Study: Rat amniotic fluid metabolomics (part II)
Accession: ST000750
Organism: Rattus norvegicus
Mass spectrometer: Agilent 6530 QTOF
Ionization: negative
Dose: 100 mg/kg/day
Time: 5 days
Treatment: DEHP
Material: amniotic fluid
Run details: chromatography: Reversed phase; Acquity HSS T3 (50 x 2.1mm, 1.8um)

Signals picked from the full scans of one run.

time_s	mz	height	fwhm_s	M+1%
1337	566.345	2.6e4	3	30
1338	590.345	1.4e4	4	-
1338	478.293	1.1e4	3	26
1340	614.346	9.2e3	3	40
1341	526.294	1.6e4	3	33
1342	590.346	1.7e4	3	30
1343	566.347	2.2e5	3	29
1343	556.318	2.9e4	3	25
1343	397.275	1.2e4	3	31
1343	415.249	8.5e3	4	26
1343	528.309	6.5e3	3	30
1343	634.334	1.6e4	4	34
1344	478.294	4.5e4	3	24
1346	271.228	5.6e4	4	17
1347	227.202	1.2e5	3	15
1347	295.189	1.9e4	3	17
1347	327.127	1.5e4	3	-
1347	273.209	1.2e4	3	15
1347	357.157	1.0e4	4	19
1347	356.130	7.6e3	4	-
1347	573.492	7.1e3	4	45
1347	375.132	6.3e3	3	18
1347	346.101	6.1e3	4	-
1347	328.130	6.1e3	3	-
1347	559.475	5.8e3	4	39
1347	539.360	5.2e3	3	-
1347	557.334	5.2e3	2	-
1348	436.284	1.7e4	3	29
1348	528.310	1.5e4	3	31
1348	616.362	1.0e4	3	37
1350	301.218	3.0e4	3	23
1351	327.254	1.6e4	6	21
1351	277.215	1.5e4	5	19
1351	526.352	1.2e4	3	33
1351	277.217	1.3e4	3	22
1353	462.299	1.3e4	3	27
1353	429.265	1.1e4	5	31
1354	568.362	2.1e4	3	32
1354	253.217	4.7e4	4	17
1354	480.309	8.6e3	3	30
